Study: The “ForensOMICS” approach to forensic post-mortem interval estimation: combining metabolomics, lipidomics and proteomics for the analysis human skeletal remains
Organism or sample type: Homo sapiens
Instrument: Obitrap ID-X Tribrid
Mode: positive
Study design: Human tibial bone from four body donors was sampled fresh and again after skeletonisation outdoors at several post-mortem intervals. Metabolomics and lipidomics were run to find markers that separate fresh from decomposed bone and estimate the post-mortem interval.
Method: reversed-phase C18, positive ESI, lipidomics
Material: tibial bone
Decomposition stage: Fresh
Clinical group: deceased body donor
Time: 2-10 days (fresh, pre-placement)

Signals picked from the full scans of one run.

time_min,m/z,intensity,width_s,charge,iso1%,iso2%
11.96,549.4869,5.3e5,10,-,-,-
11.96,771.0501,5.2e5,9,-,-,-
11.96,1169.8519,5.0e5,6,-,-,-
11.96,378.3302,3.6e5,4,-,-,-
11.96,865.5945,3.2e5,8,-,-,-
11.96,846.4634,3.0e5,5,-,-,-
11.96,804.5649,2.7e5,5,-,-,-
11.97,839.8612,3.7e5,5,-,-,-
11.97,827.4404,2.7e5,5,-,-,-
11.98,756.5332,6.5e5,18,-,-,-
11.98,917.8262,4.7e5,7,-,-,-
11.98,573.4872,3.7e5,6,-,-,-
11.99,847.8517,1.2e6,7,-,-,-
11.99,575.5028,8.9e5,10,-,-,-
11.99,867.6827,6.9e5,4,-,-,-
11.99,547.4714,4.9e5,7,-,-,-
11.99,629.4668,3.2e5,12,-,-,-
12.00,853.7151,1.1e6,9,-,-,-
12.02,913.7970,6.9e5,8,-,-,-
12.02,601.5182,6.0e5,6,-,-,-
12.02,425.3667,5.4e5,6,-,-,-
12.02,727.0252,5.3e5,6,-,-,-
12.03,1124.8221,1.0e6,6,-,-,-
12.03,1168.8479,7.3e5,11,1,69,-
12.03,577.7443,6.9e5,5,-,-,-
12.03,858.6008,5.7e5,11,-,-,-
12.03,1008.7381,5.2e5,12,-,-,-
12.03,602.4426,4.6e5,5,-,-,-
12.03,878.6396,4.2e5,9,-,-,-
12.03,421.3525,3.9e5,12,-,-,-
12.03,945.7092,3.5e5,6,-,-,-
12.04,893.6980,1.2e6,7,-,-,-
12.04,607.0937,6.4e5,7,-,-,-
12.04,865.5935,6.3e5,4,2,88,-
12.04,772.6135,5.8e5,10,-,-,-
12.04,1184.8442,5.8e5,5,-,-,-
12.04,945.6497,5.6e5,6,-,-,-
12.04,911.7872,5.3e5,11,-,-,-
12.04,793.0637,5.1e5,13,-,-,-
12.04,876.6600,5.1e5,17,-,-,-
12.04,1052.7645,5.0e5,13,1,80,-
12.04,658.4755,4.9e5,4,-,-,-
12.04,873.0686,4.9e5,3,-,-,-
12.04,993.7468,4.9e5,16,-,-,-
12.04,1096.7913,4.5e5,18,-,-,-
12.04,570.4207,4.0e5,4,-,-,-
12.04,1037.7707,3.9e5,5,-,-,-
12.04,969.8577,3.7e5,6,-,-,-
12.04,391.3424,3.5e5,9,-,-,-
12.04,815.0772,3.5e5,3,-,-,-
12.04,497.3881,3.0e5,8,-,-,-
12.04,476.3064,2.4e5,5,-,-,-
12.05,857.5978,1.2e6,5,-,-,-
12.05,844.0846,5.9e5,8,-,-,-
12.05,563.4028,5.6e5,5,-,-,-
12.05,1125.8252,5.4e5,7,-,-,-
12.05,943.8415,4.8e5,9,1,62,-
12.05,733.5506,4.5e5,11,-,-,-
12.05,923.6366,4.1e5,18,2,143,-
12.05,510.4001,3.9e5,4,-,-,-
12.05,788.6088,3.8e5,8,-,-,-
12.05,638.9721,3.8e5,15,-,-,-
12.05,899.0986,3.6e5,3,-,-,-
12.05,855.7426,3.4e5,3,-,-,-
12.05,702.5004,3.4e5,21,-,-,-
12.05,642.4768,2.9e5,5,-,-,-
12.05,640.5349,2.6e5,5,-,-,-
12.06,941.8341,9.0e5,8,-,-,-
12.06,912.7967,5.0e5,6,-,-,-
12.06,965.7151,3.0e5,12,-,-,-
12.07,919.7117,8.8e5,9,-,-,-
12.07,865.5516,7.6e5,3,-,-,-
12.07,891.2422,6.0e5,2,-,-,-
12.07,881.0933,4.4e5,3,-,-,-
12.07,866.5435,3.8e5,5,-,-,-
12.07,892.2339,3.6e5,4,-,-,-
12.07,497.4244,3.3e5,14,-,-,-
12.07,684.5610,3.0e5,6,-,-,-
12.07,572.4624,2.9e5,10,-,-,-
12.07,554.4260,2.6e5,8,-,-,-
12.07,971.7281,2.4e5,5,-,-,-
12.07,884.7680,8.3e5,6,-,-,-
12.07,894.7013,5.0e5,10,-,-,-
12.07,432.2803,4.9e5,13,-,-,-
12.07,593.0884,2.4e5,6,-,-,-
12.08,910.7838,8.3e5,9,-,-,-
12.08,832.6340,5.6e5,17,-,-,-
12.08,959.8451,5.0e5,7,-,-,-
12.08,932.8253,4.9e5,7,1,59,-
12.08,939.8133,4.9e5,6,-,-,-
12.08,861.6689,4.5e5,2,-,-,-
12.08,680.8062,3.3e5,4,-,-,-
12.08,946.1507,2.8e5,9,-,-,-
12.08,761.5435,2.6e5,9,-,-,-
12.10,885.7710,5.1e5,5,-,-,-
12.10,568.4001,3.5e5,16,3,75,-
12.10,968.8246,2.6e5,2,-,-,-
12.10,942.8391,2.5e5,6,-,-,-
12.10,621.7704,4.0e5,12,-,-,-
12.10,673.4933,3.2e5,7,-,-,-
12.10,773.6168,2.9e5,5,-,-,-
12.10,580.4289,2.8e5,12,-,-,-
12.10,438.3428,2.7e5,8,-,-,-
12.11,535.9017,5.6e5,17,-,-,-
12.11,906.7491,2.6e5,5,-,-,-
12.13,534.0524,3.9e5,20,3,49,-
12.13,920.7188,3.5e5,6,-,-,-
12.13,837.0882,2.6e5,3,-,-,-
12.14,976.8300,6.4e5,8,1,75,-
12.14,578.0780,5.4e5,6,-,-,-
12.14,422.3843,5.3e5,19,1,22,-
12.14,505.8911,4.4e5,22,-,-,-
12.14,636.7796,3.8e5,11,-,-,-
12.14,550.4187,3.5e5,20,-,-,-
12.14,364.3422,2.8e5,19,-,-,-
12.14,960.8534,2.7e5,7,-,-,-
12.14,958.8417,5.9e5,9,-,-,-
12.14,708.5112,5.8e5,15,1,48,-
12.14,986.8730,4.6e5,4,1,43,-
12.14,585.4760,2.5e5,4,-,-,-
12.14,524.7085,2.4e5,5,-,-,-
12.15,622.4389,2.8e5,2,-,-,-
12.15,500.3788,2.6e5,7,-,-,-
12.16,593.0882,3.5e5,9,-,-,-
12.16,752.7118,2.8e5,5,-,-,-
12.17,782.7224,1.4e6,6,1,51,17
12.17,578.4130,2.8e5,17,-,-,-
12.18,865.7953,4.3e5,6,-,-,-
12.19,527.4020,1.0e6,22,-,-,-
12.19,813.6929,7.9e5,6,1,52,18
12.19,771.0513,4.2e5,9,-,-,-
12.19,491.3742,3.9e5,20,-,-,-
12.19,855.6834,2.8e5,8,-,-,-
12.19,541.4502,2.7e5,22,-,-,-
12.19,713.0092,2.4e5,15,-,-,-
12.21,856.6863,2.7e5,4,-,-,-
12.22,513.8886,4.8e5,4,-,-,-
12.22,881.6978,4.1e5,8,1,66,32
12.22,592.4191,4.4e5,15,-,-,-
12.22,548.7275,3.8e5,10,-,-,-
12.22,778.7270,2.9e5,9,-,-,-
12.22,804.7426,2.8e5,5,1,57,-
12.22,491.8761,2.6e5,7,-,-,-
12.23,483.3760,4.0e5,20,-,-,-
12.23,519.0425,2.9e5,5,-,-,-
12.23,620.4365,2.7e5,11,-,-,-
12.24,891.7394,1.4e6,6,1,73,21
12.26,528.4068,2.9e5,18,-,-,-
12.26,907.7116,2.6e5,6,1,59,-
12.27,912.7996,1.4e6,7,1,74,-
12.27,533.7177,4.9e5,15,-,-,-
12.27,563.0683,5.1e5,6,-,-,-
12.27,558.4169,3.1e5,16,-,-,-
12.27,554.0590,2.4e5,5,-,-,-
12.27,760.5776,2.4e5,6,-,-,-
12.28,945.7291,5.8e5,6,-,-,-
12.28,955.7715,5.1e5,6,1,67,36
12.28,607.7635,2.8e5,9,-,-,-
12.28,548.5034,2.5e5,17,-,-,-
12.31,940.8303,8.9e5,6,1,61,-
12.31,966.8455,6.3e5,6,1,61,-
12.31,919.7136,4.5e5,5,-,-,-
12.31,946.7327,3.2e5,7,-,-,-
12.34,378.3583,5.3e5,11,-,-,-
12.34,466.4103,4.9e5,4,-,-,-
12.34,510.4361,3.0e5,17,-,-,-
12.34,464.3735,2.9e5,16,-,-,-
12.37,408.3322,3.5e5,8,-,-,-
12.37,640.5353,3.0e5,8,-,-,-
12.37,539.3839,2.9e5,4,-,-,-
12.38,646.4681,6.1e5,2,-,-,-
12.38,906.8331,3.4e5,2,-,-,-
12.38,923.6349,3.3e5,2,-,-,-
12.38,395.3559,2.5e5,2,-,-,-
12.38,869.6970,6.3e5,5,-,-,-
12.38,727.0247,3.5e5,19,-,-,-
12.39,864.7967,5.9e5,3,-,-,-
12.39,800.5589,3.3e5,6,-,-,-
12.40,817.6433,2.6e5,4,-,-,-
12.41,920.6854,4.7e5,4,-,-,-
12.42,549.4874,1.4e6,4,1,38,-
12.42,841.8324,9.8e5,4,-,-,-
12.43,855.7896,9.5e5,4,-,-,-
12.44,875.1162,6.0e5,4,-,-,-
12.45,915.8130,1.1e6,7,-,-,-
12.45,1080.7944,1.1e6,10,-,-,-
12.45,948.7205,9.3e5,15,-,-,-
12.45,834.6117,9.2e5,5,-,-,-
12.45,895.7121,8.7e5,15,1,57,-
12.45,712.5088,8.3e5,3,-,-,-
12.45,734.5188,7.5e5,4,-,-,-
12.45,482.3693,5.6e5,7,-,-,-
12.45,868.5191,9.6e5,5,-,-,-
12.45,603.5339,9.3e5,4,-,-,-
12.45,883.1455,8.9e5,7,-,-,-
12.45,821.5671,8.5e5,6,2,108,-
12.45,469.3928,7.5e5,5,-,-,-
12.45,672.4869,6.3e5,5,-,-,-
12.46,800.0565,1.2e6,5,-,-,-
12.46,874.4795,6.8e5,5,-,-,-
12.47,893.2196,1.1e6,4,1,79,-
12.47,908.4751,9.8e5,7,-,-,-
12.47,577.5184,8.7e5,8,-,-,-
12.47,526.3946,7.5e5,6,-,-,-
12.47,843.5837,7.3e5,9,-,-,-
12.47,570.4197,6.1e5,10,-,-,-
12.47,668.4799,5.1e5,5,-,-,-
12.47,716.5526,4.6e5,2,-,-,-
12.48,858.1002,1.1e6,10,2,73,-
12.48,1168.8456,8.7e5,7,-,-,-
12.50,879.6098,1.0e6,8,-,-,-
12.50,956.8638,7.1e5,5,1,68,-
12.51,881.7452,1.4e6,14,-,-,-
12.54,651.1202,2.4e5,5,-,-,-
12.55,844.5858,3.5e5,4,-,-,-
12.55,1056.9014,3.4e5,5,-,-,-
12.56,535.9016,5.8e5,22,-,-,-
12.56,912.7982,5.6e5,4,1,64,-
12.56,908.8045,3.9e5,4,1,67,-
12.56,788.6086,3.5e5,7,-,-,-
12.56,585.4398,2.5e5,9,-,-,-
12.57,921.7292,6.5e5,6,1,90,-
12.57,872.7685,1.4e6,2,1,69,-
12.57,898.7834,1.2e6,4,1,65,-
12.57,846.7531,1.2e6,4,-,-,-
12.57,964.7133,4.0e5,6,1,75,-
12.57,971.8724,2.7e5,4,-,-,-
12.58,956.8548,1.2e6,12,-,-,-
12.58,950.8149,9.8e5,5,-,-,-
12.58,924.7995,6.8e5,3,-,-,-
12.58,804.7422,4.5e5,4,1,55,-
12.58,533.7174,4.1e5,10,-,-,-
12.58,978.8455,4.1e5,5,-,-,-
12.58,519.0423,3.6e5,10,-,-,-
12.58,1053.7677,2.6e5,5,-,-,-
12.58,680.8057,2.5e5,4,-,-,-
12.59,830.7589,5.5e5,6,1,55,-
12.59,682.9987,3.7e5,18,-,-,-
12.59,820.5980,3.2e5,14,-,-,-
12.59,497.4244,2.6e5,20,-,-,-
12.60,884.7989,2.6e5,5,-,-,-
12.61,856.7737,6.8e5,6,1,59,-
12.61,882.7892,4.7e5,8,1,75,-
12.61,624.4551,4.5e5,17,-,-,-
12.61,979.8480,3.0e5,6,-,-,-
12.61,469.3604,2.8e5,4,-,-,-
12.61,651.4551,2.6e5,4,-,-,-
12.61,476.3065,2.5e5,19,-,-,-
12.62,527.4020,9.7e5,19,1,31,-
12.62,422.3843,4.9e5,18,-,-,-
12.62,505.8910,4.0e5,7,2,59,-
12.62,660.9853,4.0e5,3,-,-,-
12.62,580.4290,3.5e5,13,-,-,-
12.62,519.3766,3.1e5,8,-,-,-
12.62,834.7526,2.9e5,6,1,58,-
12.62,364.3421,2.8e5,6,-,-,-
12.62,616.4885,2.7e5,18,-,-,-
12.62,563.7368,2.6e5,10,-,-,-
12.62,583.4097,2.6e5,11,-,-,-
12.62,673.4933,2.6e5,19,-,-,-
12.62,598.4180,2.5e5,7,-,-,-
12.63,563.0680,8.5e5,2,-,-,-
12.63,548.7273,5.3e5,6,-,-,-
12.63,492.3632,4.8e5,3,-,-,-
12.63,534.0518,4.4e5,7,-,-,-
12.63,665.7965,3.1e5,5,-,-,-
12.63,407.3367,2.6e5,8,-,-,-
12.63,466.3739,2.6e5,7,-,-,-
12.63,713.0092,2.5e5,13,-,-,-
12.64,957.7863,3.7e5,11,-,-,-
12.64,593.0876,3.2e5,9,-,-,-
12.64,932.7742,5.8e5,9,1,42,-
12.64,509.6985,2.8e5,4,-,-,-
12.64,840.7855,2.4e5,9,-,-,-
12.66,548.3928,8.6e5,3,-,-,-
12.66,505.3899,7.9e5,16,-,-,-
12.66,594.4446,5.8e5,9,-,-,-
12.66,483.3759,5.0e5,18,-,-,-
12.66,578.4133,3.7e5,12,-,-,-
12.66,532.3843,3.5e5,18,-,-,-
12.66,646.9697,3.2e5,15,-,-,-
12.66,367.2696,3.0e5,6,-,-,-
12.66,524.3743,3.0e5,8,-,-,-
12.66,793.5646,2.9e5,3,-,-,-
12.66,598.0851,2.6e5,4,-,-,-
12.67,568.4004,3.4e5,4,-,-,-
12.68,841.7239,1.2e6,8,1,61,19
12.68,883.7135,5.6e5,6,1,61,-
12.68,860.7682,4.8e5,7,1,62,-
12.68,886.7837,4.6e5,4,1,78,-
12.68,612.4269,2.7e5,12,-,-,-
12.68,958.7909,2.5e5,6,-,-,-
12.68,781.7464,5.4e5,6,1,43,-
12.68,808.7716,5.3e5,5,1,53,-
12.68,607.4289,5.2e5,5,-,-,-
12.68,912.8726,3.8e5,5,1,52,-
12.68,910.1229,3.7e5,3,-,-,-
12.68,924.6402,3.2e5,12,-,-,-
12.68,779.0486,2.6e5,12,-,-,-
12.70,550.4187,3.2e5,17,-,-,-
12.70,638.9724,2.6e5,10,-,-,-
12.71,806.7586,1.3e6,7,1,49,-
12.71,832.7743,1.3e6,8,1,56,-
12.71,780.7431,9.4e5,6,-,-,-
12.71,919.8418,7.3e5,10,-,-,-
12.71,834.7874,6.4e5,7,1,57,-
12.71,860.8034,5.3e5,6,1,56,-
12.71,909.7288,5.1e5,9,1,57,-
12.71,919.7709,4.0e5,7,1,67,-
12.71,898.7833,3.4e5,2,1,53,-
12.71,844.5852,3.1e5,11,-,-,-
12.71,553.7247,3.0e5,2,-,-,-
12.71,709.5145,2.9e5,17,-,-,-
12.71,846.7534,2.9e5,2,-,-,-
12.71,754.7281,2.7e5,4,1,47,-
12.72,513.3868,5.8e5,19,2,68,-
12.72,378.3583,4.3e5,16,-,-,-
12.72,464.3735,3.9e5,16,-,-,-
12.72,636.7798,2.6e5,16,-,-,-
12.72,621.7701,4.5e5,3,-,-,-
12.72,592.4193,3.8e5,6,3,122,-
12.72,539.0494,3.0e5,17,-,-,-
12.73,577.7434,4.8e5,11,-,-,-
12.74,563.4028,5.4e5,11,-,-,-
12.74,886.8190,4.4e5,6,1,48,-
12.74,651.1214,2.4e5,11,-,-,-
12.75,491.3742,3.8e5,12,-,-,-
12.76,858.7896,8.8e5,9,1,67,-
12.76,884.8038,5.0e5,8,1,57,-
12.77,708.5112,5.8e5,17,-,-,-
12.77,548.5035,3.4e5,10,1,52,-
12.77,549.0617,3.3e5,17,-,-,-
12.77,510.4362,2.7e5,17,-,-,-
12.78,968.8615,3.8e5,4,1,69,-
12.78,875.7461,3.4e5,5,1,80,-
12.79,931.7701,1.0e6,4,1,74,25
12.79,527.9042,5.8e5,21,-,-,-
12.79,940.8303,4.4e5,6,1,72,-
12.79,936.8347,4.2e5,4,1,62,-
12.79,607.0945,3.9e5,9,-,-,-
12.80,908.8066,7.0e5,3,1,77,52
12.80,647.4586,6.3e5,9,1,43,-
12.80,866.5988,2.6e5,5,-,-,-
12.80,642.4782,2.6e5,5,-,-,-
12.80,935.8225,2.4e5,4,-,-,-
12.81,578.0782,4.5e5,10,-,-,-
12.81,883.7946,2.6e5,2,-,-,-
12.82,466.4104,3.8e5,11,-,-,-
12.82,945.6492,2.8e5,3,-,-,-
12.83,923.7427,8.9e5,6,1,54,20
12.83,897.7295,6.9e5,14,-,-,-
12.83,858.6016,5.3e5,3,-,-,-
12.83,771.0512,4.4e5,3,-,-,-
12.83,887.6078,3.5e5,4,2,86,-
12.83,905.6951,3.4e5,6,-,-,-
12.83,1053.7699,2.9e5,2,-,-,-
12.83,823.0724,2.6e5,3,-,-,-
12.84,843.5816,6.1e5,9,2,100,-
12.84,1124.8224,5.6e5,7,-,-,-
12.84,920.6867,4.4e5,5,1,53,-
12.84,620.4365,2.7e5,5,-,-,-
12.84,629.5024,2.6e5,7,-,-,-
12.85,1036.7682,8.3e5,11,-,-,-
12.85,1168.8485,7.0e5,12,-,-,-
12.85,1081.7983,5.1e5,11,-,-,-
12.85,1096.7917,4.6e5,4,1,61,-
12.85,1008.7387,4.6e5,7,-,-,-
12.85,421.3527,4.3e5,5,-,-,-
12.85,902.6479,4.0e5,2,-,-,-
12.85,1184.8454,3.3e5,4,-,-,-
12.85,488.3578,3.2e5,4,-,-,-
12.86,749.0363,5.2e5,5,-,-,-
12.86,920.8507,4.4e5,3,-,-,-
12.86,378.3297,2.9e5,6,-,-,-
12.88,959.8808,4.7e5,11,-,-,-
12.88,791.5935,4.0e5,10,-,-,-
12.88,684.5606,3.6e5,6,-,-,-
12.88,660.5153,3.2e5,4,-,-,-
12.90,865.5939,6.9e5,9,-,-,-
12.90,878.6418,6.5e5,10,-,-,-
12.90,880.6100,5.8e5,5,-,-,-
12.90,858.6013,5.6e5,7,-,-,-
12.90,1037.7718,5.1e5,12,-,-,-
12.90,705.0096,5.1e5,6,-,-,-
12.90,702.5005,3.7e5,6,-,-,-
12.92,885.1759,7.8e5,3,-,-,-
12.92,911.5246,6.5e5,3,-,-,-
12.92,1169.8494,4.6e5,6,-,-,-
12.92,614.4476,3.9e5,7,-,-,-
12.92,896.2098,7.6e5,4,-,-,-
12.93,958.8740,6.7e5,15,-,-,-
12.94,1096.7911,4.2e5,3,-,-,-
12.95,895.1800,6.0e5,3,-,-,-
12.96,855.7393,1.4e6,10,1,73,-
12.96,957.8648,7.4e5,12,-,-,-
12.96,793.0622,6.6e5,3,-,-,-
12.96,1008.7374,5.4e5,3,-,-,-
12.96,1052.7633,5.3e5,3,-,-,-
12.96,898.7304,4.6e5,5,-,-,-
12.96,887.6055,3.9e5,4,-,-,-
